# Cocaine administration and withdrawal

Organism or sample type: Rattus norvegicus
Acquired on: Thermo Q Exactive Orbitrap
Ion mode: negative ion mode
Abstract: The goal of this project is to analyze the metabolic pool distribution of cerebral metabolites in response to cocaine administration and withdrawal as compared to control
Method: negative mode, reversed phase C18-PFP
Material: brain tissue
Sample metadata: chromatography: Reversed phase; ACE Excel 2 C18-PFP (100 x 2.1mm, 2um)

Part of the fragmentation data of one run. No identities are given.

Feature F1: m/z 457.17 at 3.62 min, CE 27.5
pic 378.21 intensité 20
pic 377.24 intensité 100
pic 376.29 intensité 11
pic 375.21 intensité 46
pic 360.17 intensité 3
pic 346.23 intensité 21
pic 345.14 intensité 84
pic 343.20 intensité 13
pic 313.21 intensité 14
pic 311.13 intensité 4

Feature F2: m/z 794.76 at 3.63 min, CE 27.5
pic 785.76 intensité 100
pic 777.50 intensité 4
pic 776.66 intensité 10
pic 742.39 intensité 3
pic 717.23 intensité 2

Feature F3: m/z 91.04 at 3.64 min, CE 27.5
pic 90.94 intensité 100
pic 88.91 intensité 4
pic 70.99 intensité 5
pic 58.93 intensité 6

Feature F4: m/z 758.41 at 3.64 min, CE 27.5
pic 748.35 intensité 100
pic 746.46 intensité 25
pic 743.60 intensité 68
pic 742.37 intensité 75
pic 738.44 intensité 18
pic 737.63 intensité 46
pic 733.99 intensité 20
pic 733.13 intensité 22
pic 728.39 intensité 22
pic 727.58 intensité 45
pic 721.66 intensité 19
pic 718.26 intensité 15
pic 717.55 intensité 22
pic 689.41 intensité 16

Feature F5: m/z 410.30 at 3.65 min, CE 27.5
pic 393.27 intensité 14
pic 392.18 intensité 100
pic 374.15 intensité 3
pic 366.15 intensité 3
pic 348.27 intensité 5
pic 331.29 intensité 5
pic 329.22 intensité 5
pic 282.14 intensité 6
pic 281.10 intensité 48
pic 264.14 intensité 9
pic 263.13 intensité 61
pic 220.09 intensité 2
pic 219.09 intensité 11
pic 127.93 intensité 25

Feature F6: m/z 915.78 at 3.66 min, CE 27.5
pic 907.62 intensité 14
pic 906.77 intensité 100
pic 898.82 intensité 4
pic 897.81 intensité 8

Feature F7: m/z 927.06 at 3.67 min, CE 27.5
pic 918.52 intensité 18
pic 917.70 intensité 100
pic 914.54 intensité 8
pic 912.26 intensité 10
pic 910.47 intensité 4
pic 909.78 intensité 4
pic 908.69 intensité 5
pic 907.38 intensité 8
pic 903.69 intensité 5
pic 902.26 intensité 4
pic 853.96 intensité 6
pic 826.56 intensité 3
pic 814.50 intensité 3
pic 765.42 intensité 3

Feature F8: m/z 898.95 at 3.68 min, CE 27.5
pic 884.31 intensité 3
pic 883.40 intensité 2
pic 877.51 intensité 16
pic 876.66 intensité 100
pic 867.89 intensité 3
pic 867.00 intensité 2
pic 862.48 intensité 5
pic 861.60 intensité 38
pic 855.53 intensité 3
pic 854.63 intensité 13
pic 846.51 intensité 4
pic 839.56 intensité 8
pic 786.42 intensité 3
pic 785.71 intensité 10

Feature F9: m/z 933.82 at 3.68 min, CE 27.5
pic 925.42 intensité 7
pic 924.54 intensité 9
pic 904.18 intensité 3
pic 903.15 intensité 4
pic 833.70 intensité 7
pic 767.62 intensité 9
pic 758.79 intensité 8
pic 711.07 intensité 15
pic 710.05 intensité 100
pic 701.24 intensité 11
pic 682.56 intensité 5
pic 681.69 intensité 29
pic 674.73 intensité 6
pic 591.28 intensité 7

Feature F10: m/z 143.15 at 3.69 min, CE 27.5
pic 143.02 intensité 100
pic 124.93 intensité 2
pic 110.96 intensité 1
pic 98.98 intensité 1

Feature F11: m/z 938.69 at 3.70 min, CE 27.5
pic 924.66 intensité 26
pic 920.73 intensité 50
pic 919.89 intensité 37
pic 917.19 intensité 41
pic 916.09 intensité 49
pic 914.24 intensité 33
pic 908.12 intensité 28
pic 907.23 intensité 70
pic 898.14 intensité 36
pic 894.16 intensité 46
pic 893.14 intensité 41
pic 636.28 intensité 25
pic 635.30 intensité 100
pic 605.23 intensité 30

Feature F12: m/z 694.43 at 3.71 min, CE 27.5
pic 683.52 intensité 100
pic 679.08 intensité 6
pic 673.01 intensité 3
pic 672.34 intensité 6

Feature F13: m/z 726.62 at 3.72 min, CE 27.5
pic 715.49 intensité 3
pic 714.44 intensité 3
pic 713.19 intensité 7
pic 711.27 intensité 100
pic 710.66 intensité 3
pic 708.69 intensité 5
pic 707.90 intensité 3
pic 706.96 intensité 13
pic 702.14 intensité 3
pic 700.91 intensité 2
pic 700.23 intensité 7
pic 696.05 intensité 16
pic 674.54 intensité 4
pic 483.86 intensité 3

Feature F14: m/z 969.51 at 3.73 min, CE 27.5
pic 957.34 intensité 13
pic 955.40 intensité 20
pic 954.58 intensité 76
pic 952.10 intensité 8
pic 951.21 intensité 10
pic 950.07 intensité 6
pic 949.22 intensité 38
pic 948.43 intensité 100
pic 943.52 intensité 9
pic 942.59 intensité 14
pic 745.40 intensité 6
pic 718.02 intensité 5
pic 716.94 intensité 21
pic 708.12 intensité 5

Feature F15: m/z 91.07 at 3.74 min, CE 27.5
pic 90.92 intensité 100
pic 89.01 intensité 5
pic 70.96 intensité 7
pic 59.05 intensité 4

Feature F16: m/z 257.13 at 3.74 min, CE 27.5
pic 240.17 intensité 11
pic 239.17 intensité 100
pic 196.08 intensité 7
pic 195.11 intensité 52

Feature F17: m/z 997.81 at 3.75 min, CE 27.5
pic 988.71 intensité 8
pic 979.56 intensité 4
pic 897.68 intensité 6
pic 831.78 intensité 10
pic 822.73 intensité 9
pic 775.01 intensité 17
pic 774.19 intensité 100
pic 773.09 intensité 8
pic 765.16 intensité 15
pic 746.49 intensité 7
pic 745.66 intensité 34
pic 738.70 intensité 6
pic 719.31 intensité 9
pic 710.18 intensité 10

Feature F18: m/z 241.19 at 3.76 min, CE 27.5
pic 241.26 intensité 3
pic 225.05 intensité 2
pic 224.10 intensité 2
pic 223.07 intensité 2
pic 199.02 intensité 14
pic 198.01 intensité 100
pic 197.41 intensité 11

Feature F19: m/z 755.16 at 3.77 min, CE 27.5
pic 744.26 intensité 10
pic 741.11 intensité 4
pic 739.72 intensité 100
pic 736.06 intensité 4
pic 735.36 intensité 11
pic 728.89 intensité 2

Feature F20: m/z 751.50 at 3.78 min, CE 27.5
pic 740.29 intensité 20
pic 736.89 intensité 9
pic 735.99 intensité 80
pic 731.90 intensité 12
pic 728.48 intensité 6
pic 720.23 intensité 7
pic 717.93 intensité 100
pic 713.64 intensité 14
pic 707.48 intensité 19
pic 706.65 intensité 47
pic 702.84 intensité 6
pic 696.07 intensité 38
pic 673.97 intensité 10
pic 516.68 intensité 20

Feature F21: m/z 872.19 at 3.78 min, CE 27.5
pic 863.03 intensité 19
pic 741.54 intensité 5
pic 740.50 intensité 22
pic 739.38 intensité 100
pic 738.32 intensité 21
pic 706.63 intensité 4
pic 697.22 intensité 4
pic 660.42 intensité 5
pic 649.47 intensité 14
pic 648.63 intensité 51
pic 639.60 intensité 7
pic 620.13 intensité 13
pic 619.40 intensité 6
pic 468.31 intensité 7

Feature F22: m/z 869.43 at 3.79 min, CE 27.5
pic 739.43 intensité 38
pic 738.37 intensité 100
pic 695.56 intensité 2
pic 694.45 intensité 4
pic 659.46 intensité 4
pic 618.50 intensité 3
pic 528.37 intensité 2
pic 522.37 intensité 3

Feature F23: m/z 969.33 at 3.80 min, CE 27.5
pic 960.29 intensité 19
pic 951.16 intensité 11
pic 869.14 intensité 19
pic 831.74 intensité 20
pic 822.73 intensité 10
pic 774.56 intensité 78
pic 773.85 intensité 97
pic 773.09 intensité 22
pic 746.54 intensité 17
pic 745.63 intensité 100
pic 738.55 intensité 14
pic 736.51 intensité 11
pic 719.31 intensité 18
pic 710.18 intensité 29

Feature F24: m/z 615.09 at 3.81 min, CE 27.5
pic 603.86 intensité 12
pic 601.38 intensité 6
pic 599.43 intensité 49
pic 598.19 intensité 2
pic 595.08 intensité 3
pic 581.71 intensité 100
pic 577.21 intensité 9
pic 571.09 intensité 3
pic 570.48 intensité 7
pic 487.33 intensité 3
pic 423.52 intensité 7

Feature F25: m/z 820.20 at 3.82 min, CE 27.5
pic 808.18 intensité 45
pic 804.16 intensité 8
pic 802.03 intensité 18
pic 798.89 intensité 6
pic 797.92 intensité 8
pic 793.09 intensité 5
pic 775.90 intensité 100
pic 775.23 intensité 11
pic 769.83 intensité 16
pic 724.53 intensité 8
pic 723.65 intensité 7
pic 702.55 intensité 12
pic 701.94 intensité 10
pic 487.42 intensité 25

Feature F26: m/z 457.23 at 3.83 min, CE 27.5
pic 378.22 intensité 16
pic 377.21 intensité 91
pic 376.13 intensité 13
pic 375.18 intensité 56
pic 346.13 intensité 22
pic 345.11 intensité 100
pic 343.13 intensité 19
pic 314.28 intensité 3
pic 313.20 intensité 17
pic 312.43 intensité 2
pic 311.21 intensité 5

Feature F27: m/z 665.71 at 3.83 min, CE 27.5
pic 653.86 intensité 4
pic 652.00 intensité 5
pic 648.91 intensité 3
pic 647.08 intensité 2
pic 636.91 intensité 2
pic 633.24 intensité 13
pic 632.38 intensité 100
pic 627.93 intensité 8
pic 487.57 intensité 4

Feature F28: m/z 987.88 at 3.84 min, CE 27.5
pic 978.71 intensité 9
pic 969.71 intensité 10
pic 910.17 intensité 7
pic 888.60 intensité 6
pic 887.82 intensité 16
pic 850.22 intensité 16
pic 793.63 intensité 16
pic 792.70 intensité 100
pic 791.66 intensité 13
pic 764.29 intensité 86
pic 757.63 intensité 12
pic 756.81 intensité 11
pic 756.16 intensité 7
pic 728.66 intensité 25

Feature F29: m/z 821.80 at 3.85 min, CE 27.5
pic 806.85 intensité 8
pic 800.53 intensité 20
pic 799.66 intensité 100
pic 790.70 intensité 14
pic 784.59 intensité 4
pic 775.44 intensité 3
pic 719.61 intensité 3
pic 711.64 intensité 4
pic 710.87 intensité 7
pic 698.12 intensité 5
pic 689.81 intensité 6
pic 689.06 intensité 28
pic 676.21 intensité 6
pic 667.22 intensité 16

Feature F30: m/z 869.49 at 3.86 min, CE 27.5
pic 739.40 intensité 32
pic 738.45 intensité 100
pic 694.35 intensité 4
pic 659.54 intensité 4
pic 618.32 intensité 5
pic 522.24 intensité 2

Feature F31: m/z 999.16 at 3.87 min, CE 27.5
pic 978.21 intensité 97
pic 969.21 intensité 24
pic 898.85 intensité 13
pic 888.06 intensité 15
pic 887.18 intensité 31
pic 861.21 intensité 24
pic 804.58 intensité 23
pic 803.69 intensité 100
pic 802.64 intensité 18
pic 792.57 intensité 20
pic 775.59 intensité 28
pic 774.95 intensité 39
pic 768.05 intensité 17
pic 739.78 intensité 16

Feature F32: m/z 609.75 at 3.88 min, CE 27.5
pic 600.12 intensité 44
pic 599.14 intensité 7
pic 597.98 intensité 29
pic 596.85 intensité 100
pic 594.96 intensité 25
pic 594.10 intensité 62
pic 591.35 intensité 24
pic 590.34 intensité 25
pic 588.92 intensité 6
pic 588.02 intensité 4
pic 585.48 intensité 6
pic 584.56 intensité 5
pic 580.68 intensité 3
pic 316.78 intensité 3

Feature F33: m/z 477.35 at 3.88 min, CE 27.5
pic 460.42 intensité 10
pic 459.26 intensité 51
pic 441.36 intensité 4
pic 433.14 intensité 3
pic 416.36 intensité 15
pic 415.31 intensité 71
pic 392.28 intensité 20
pic 391.33 intensité 100
pic 343.38 intensité 4
pic 233.32 intensité 3

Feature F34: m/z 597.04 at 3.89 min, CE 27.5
pic 586.00 intensité 100
pic 584.89 intensité 31
pic 581.36 intensité 15
pic 580.37 intensité 3
pic 578.46 intensité 22
pic 577.55 intensité 8
pic 573.89 intensité 8
pic 573.24 intensité 3
pic 563.61 intensité 5
pic 559.01 intensité 3
pic 556.13 intensité 6
pic 552.58 intensité 3
pic 550.89 intensité 2
pic 423.40 intensité 7

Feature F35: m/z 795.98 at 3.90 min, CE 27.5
pic 785.99 intensité 92
pic 781.56 intensité 61
pic 780.75 intensité 54
pic 779.94 intensité 97
pic 776.55 intensité 24
pic 775.60 intensité 61
pic 774.51 intensité 38
pic 771.64 intensité 60
pic 770.99 intensité 27
pic 765.44 intensité 100
pic 759.40 intensité 39
pic 756.12 intensité 42
pic 755.32 intensité 46
pic 727.15 intensité 21

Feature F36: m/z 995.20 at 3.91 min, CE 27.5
pic 980.25 intensité 45
pic 979.40 intensité 34
pic 977.17 intensité 66
pic 976.49 intensité 33
pic 973.20 intensité 46
pic 972.44 intensité 32
pic 971.18 intensité 32
pic 964.74 intensité 43
pic 963.76 intensité 45
pic 636.13 intensité 29
pic 635.25 intensité 100
pic 606.18 intensité 30
pic 605.35 intensité 64
pic 575.34 intensité 59

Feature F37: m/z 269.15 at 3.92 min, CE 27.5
pic 225.10 intensité 100

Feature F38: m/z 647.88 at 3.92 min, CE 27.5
pic 636.68 intensité 12
pic 635.82 intensité 100
pic 632.67 intensité 7
pic 631.79 intensité 10
pic 631.11 intensité 37
pic 628.08 intensité 23
pic 614.24 intensité 51
pic 609.92 intensité 18
pic 607.65 intensité 9
pic 606.76 intensité 26
pic 602.73 intensité 18
pic 592.53 intensité 20
pic 588.93 intensité 8
pic 572.48 intensité 8

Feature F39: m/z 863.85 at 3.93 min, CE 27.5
pic 854.59 intensité 10
pic 853.67 intensité 47
pic 851.46 intensité 12
pic 848.63 intensité 20
pic 847.74 intensité 100
pic 844.04 intensité 18
pic 843.16 intensité 8
pic 841.80 intensité 44
pic 838.52 intensité 9
pic 837.69 intensité 35
pic 831.48 intensité 8
pic 809.57 intensité 27
pic 799.51 intensité 8
pic 764.00 intensité 11

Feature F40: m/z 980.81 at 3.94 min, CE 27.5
pic 971.61 intensité 10
pic 962.55 intensité 11
pic 903.38 intensité 9
pic 880.90 intensité 17
pic 843.81 intensité 11
pic 834.13 intensité 7
pic 786.15 intensité 62
pic 785.38 intensité 78
pic 776.62 intensité 10
pic 758.01 intensité 14
pic 757.20 intensité 100
pic 750.17 intensité 15
pic 742.40 intensité 12
pic 721.69 intensité 29

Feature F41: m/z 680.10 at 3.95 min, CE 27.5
pic 669.27 intensité 100
pic 661.70 intensité 10

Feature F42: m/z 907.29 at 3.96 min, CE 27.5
pic 897.16 intensité 75
pic 896.23 intensité 9
pic 895.21 intensité 28
pic 893.63 intensité 8
pic 892.70 intensité 49
pic 891.81 intensité 66
pic 890.96 intensité 100
pic 888.34 intensité 13
pic 887.35 intensité 30
pic 886.39 intensité 33
pic 885.31 intensité 14
pic 882.53 intensité 31
pic 876.78 intensité 10
pic 349.34 intensité 10

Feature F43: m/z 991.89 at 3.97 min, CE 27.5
pic 891.68 intensité 9
pic 854.72 intensité 12
pic 853.93 intensité 14
pic 845.29 intensité 7
pic 797.59 intensité 26
pic 796.61 intensité 100
pic 795.82 intensité 27
pic 769.05 intensité 24
pic 768.17 intensité 86
pic 764.44 intensité 10
pic 762.05 intensité 12
pic 761.06 intensité 14
pic 754.21 intensité 13
pic 732.66 intensité 19

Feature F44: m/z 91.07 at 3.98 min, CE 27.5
pic 91.00 intensité 100
pic 88.95 intensité 3
pic 70.98 intensité 6
pic 58.97 intensité 4

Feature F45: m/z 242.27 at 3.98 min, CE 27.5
pic 226.17 intensité 14
pic 225.08 intensité 100
pic 198.27 intensité 3
pic 197.14 intensité 3
pic 182.17 intensité 9
pic 181.11 intensité 63

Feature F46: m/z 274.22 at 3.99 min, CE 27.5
pic 231.20 intensité 16
pic 230.10 intensité 100
pic 229.38 intensité 4
pic 200.08 intensité 2

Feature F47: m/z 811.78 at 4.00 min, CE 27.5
pic 796.35 intensité 30
pic 793.04 intensité 19
pic 789.01 intensité 73
pic 785.69 intensité 76
pic 781.53 intensité 61
pic 780.18 intensité 100
pic 768.14 intensité 41
pic 766.44 intensité 95
pic 762.06 intensité 36
pic 757.10 intensité 38
pic 723.55 intensité 51
pic 690.48 intensité 22
pic 685.27 intensité 18
pic 666.25 intensité 24

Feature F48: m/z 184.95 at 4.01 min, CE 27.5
pic 185.09 intensité 59
pic 167.00 intensité 73
pic 165.95 intensité 15
pic 154.01 intensité 5
pic 152.96 intensité 9
pic 148.96 intensité 4
pic 141.04 intensité 100
pic 140.39 intensité 22
pic 126.91 intensité 13
pic 122.98 intensité 9
pic 114.87 intensité 22
pic 96.95 intensité 32
pic 89.00 intensité 47
pic 65.85 intensité 5

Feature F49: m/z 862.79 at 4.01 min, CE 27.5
pic 850.74 intensité 41
pic 847.47 intensité 14
pic 844.75 intensité 33
pic 843.89 intensité 12
pic 841.46 intensité 21
pic 839.12 intensité 10
pic 818.59 intensité 100
pic 817.91 intensité 43
pic 808.63 intensité 12
pic 787.95 intensité 9
pic 766.95 intensité 12
pic 765.98 intensité 14
pic 496.93 intensité 10
pic 487.23 intensité 14

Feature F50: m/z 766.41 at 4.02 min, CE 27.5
pic 756.24 intensité 92
pic 751.98 intensité 100
pic 751.26 intensité 42
pic 750.30 intensité 23
pic 746.41 intensité 42
pic 745.39 intensité 51
pic 741.82 intensité 89
pic 739.76 intensité 12
pic 736.55 intensité 16
pic 735.76 intensité 67
pic 729.61 intensité 13
pic 725.92 intensité 54
pic 697.39 intensité 20
pic 687.44 intensité 18

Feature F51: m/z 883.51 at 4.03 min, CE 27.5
pic 839.38 intensité 2
pic 753.57 intensité 40
pic 752.41 intensité 100
pic 708.49 intensité 4
pic 673.36 intensité 4
pic 632.47 intensité 5
pic 542.15 intensité 2
pic 536.38 intensité 4

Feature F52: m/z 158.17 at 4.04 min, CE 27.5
pic 158.18 intensité 100
pic 157.25 intensité 7

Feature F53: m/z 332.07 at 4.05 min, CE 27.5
pic 313.19 intensité 2
pic 246.10 intensité 3
pic 245.04 intensité 100
pic 211.06 intensité 11
pic 167.21 intensité 4
pic 119.91 intensité 3

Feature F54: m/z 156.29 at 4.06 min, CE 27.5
pic 156.29 intensité 100
pic 140.87 intensité 1
pic 139.96 intensité 1
pic 139.16 intensité 1
pic 137.21 intensité 1
pic 136.09 intensité 1
pic 126.93 intensité 1
pic 125.15 intensité 1
pic 117.09 intensité 1
pic 113.13 intensité 1
pic 111.87 intensité 1
pic 110.99 intensité 1
pic 84.98 intensité 1
pic 82.99 intensité 1

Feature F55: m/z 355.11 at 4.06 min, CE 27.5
pic 311.16 intensité 100
pic 267.17 intensité 4
pic 237.13 intensité 26
pic 193.12 intensité 4

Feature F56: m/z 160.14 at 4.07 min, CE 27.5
pic 160.09 intensité 15
pic 159.13 intensité 100

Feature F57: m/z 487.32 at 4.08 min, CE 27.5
pic 470.43 intensité 26
pic 469.31 intensité 100
pic 468.13 intensité 28
pic 444.51 intensité 23
pic 443.31 intensité 35
pic 442.19 intensité 28
pic 424.04 intensité 31
pic 412.29 intensité 19
pic 381.25 intensité 38
pic 324.00 intensité 45
pic 323.24 intensité 55
pic 300.27 intensité 26
pic 268.17 intensité 21
pic 166.81 intensité 45

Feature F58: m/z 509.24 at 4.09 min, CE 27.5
pic 492.32 intensité 29
pic 491.29 intensité 100
pic 474.20 intensité 4
pic 473.22 intensité 8
pic 447.36 intensité 2
pic 390.20 intensité 8
pic 389.28 intensité 36

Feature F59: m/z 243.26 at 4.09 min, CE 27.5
pic 224.98 intensité 12
pic 212.94 intensité 5
pic 203.02 intensité 2
pic 198.97 intensité 8
pic 198.14 intensité 9
pic 182.08 intensité 3
pic 181.13 intensité 3
pic 153.10 intensité 3
pic 78.87 intensité 100

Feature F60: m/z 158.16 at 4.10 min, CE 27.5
pic 158.15 intensité 100
pic 112.96 intensité 1
